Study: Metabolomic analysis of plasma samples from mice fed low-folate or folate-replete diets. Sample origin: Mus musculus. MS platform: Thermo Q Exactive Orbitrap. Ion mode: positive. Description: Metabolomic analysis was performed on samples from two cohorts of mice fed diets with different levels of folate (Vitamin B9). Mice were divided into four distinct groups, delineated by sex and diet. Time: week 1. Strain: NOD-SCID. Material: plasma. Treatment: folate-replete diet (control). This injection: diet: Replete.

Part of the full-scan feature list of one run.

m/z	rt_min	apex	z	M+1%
118.081	6.05	6.3e5	-	-
204.197	6.05	4.8e5	-	-
365.207	6.05	3.9e5	-	-
125.000	6.05	2.6e5	-	-
139.050	6.05	2.1e5	-	-
733.556	6.05	1.9e5	-	-
521.329	6.05	1.6e5	-	-
186.160	6.05	1.5e5	-	-
815.630	6.05	1.4e5	-	-
359.192	6.05	9.0e4	-	-
168.090	6.07	1.1e6	-	-
106.086	6.07	2.8e5	-	-
158.081	6.07	2.3e5	-	-
90.065	6.07	1.9e5	-	-
353.207	6.07	1.1e5	-	-
833.423	6.09	1.1e6	-	-
168.077	6.09	9.1e5	-	-
193.155	6.09	9.0e5	-	-
121.966	6.09	7.3e5	-	-
212.081	6.09	2.3e5	-	-
768.587	6.09	2.2e5	-	-
212.128	6.09	1.6e5	-	-
731.604	6.09	1.2e5	-	-
210.079	6.09	1.0e5	-	-
834.092	6.11	1.1e6	-	-
829.084	6.11	9.3e5	-	-
138.116	6.11	7.3e5	-	-
177.088	6.11	3.4e5	-	-
84.508	6.11	2.6e5	-	-
87.175	6.11	2.6e5	-	-
497.343	6.11	2.2e5	-	-
92.008	6.11	1.7e5	-	-
277.199	6.11	1.4e5	-	-
173.117	6.11	9.5e4	-	-
756.551	6.13	6.2e5	-	-
87.399	6.13	4.5e5	-	-
118.099	6.13	3.3e5	-	-
525.375	6.13	2.8e5	-	-
790.619	6.13	2.8e5	-	-
321.202	6.13	2.7e5	-	-
185.165	6.13	2.2e5	-	-
137.027	6.13	2.1e5	-	-
796.583	6.13	2.0e5	-	-
92.045	6.13	1.4e5	-	-
203.082	6.13	1.3e5	-	-
87.286	6.13	1.2e5	-	-
90.177	6.13	1.2e5	-	-
221.035	6.15	3.5e5	-	-
176.066	6.15	3.3e5	-	-
84.396	6.15	3.0e5	-	-
87.093	6.15	2.4e5	-	-
212.015	6.15	2.3e5	-	-
137.004	6.15	2.1e5	-	-
794.603	6.15	1.8e5	-	-
184.108	6.15	1.7e5	-	-
133.102	6.15	1.7e5	-	-
89.617	6.15	1.5e5	-	-
747.270	6.17	1.0e6	1	65
103.955	6.17	8.4e5	-	-
117.091	6.17	6.5e5	-	-
132.097	6.17	4.1e5	-	-
156.077	6.17	3.2e5	-	-
754.286	6.17	2.8e5	-	-
537.169	6.17	2.4e5	-	-
87.510	6.17	2.1e5	-	-
74.087	6.17	1.8e5	-	-
400.182	6.17	1.7e5	-	-
774.596	6.17	1.5e5	-	-
191.128	6.17	1.5e5	-	-
559.150	6.19	1.1e6	1	35
332.096	6.19	4.7e5	-	-
159.028	6.19	4.1e5	-	-
732.552	6.19	3.9e5	-	-
91.107	6.19	3.8e5	-	-
814.624	6.19	3.8e5	-	-
873.784	6.19	2.9e5	3	121
235.050	6.19	2.5e5	-	-
805.554	6.19	2.3e5	-	-
232.129	6.19	2.2e5	-	-
288.192	6.19	1.6e5	-	-
311.965	6.19	1.5e5	-	-
84.620	6.19	1.4e5	-	-
86.098	6.20	5.8e5	-	-
502.158	6.20	3.9e5	-	-
199.181	6.20	1.9e5	-	-
270.085	6.20	1.6e5	-	-
90.177	6.20	1.1e5	-	-
138.043	6.22	7.9e5	-	-
134.081	6.22	7.7e5	-	-
137.052	6.22	3.6e5	-	-
248.170	6.22	3.2e5	-	-
830.566	6.22	3.2e5	-	-
223.033	6.22	2.1e5	-	-
131.107	6.22	1.4e5	-	-
148.060	6.24	4.2e5	-	-
110.071	6.24	2.9e5	-	-
80.049	6.24	2.2e5	-	-
88.039	6.24	1.7e5	-	-
544.339	6.24	1.3e5	-	-
137.040	6.26	3.7e5	-	-
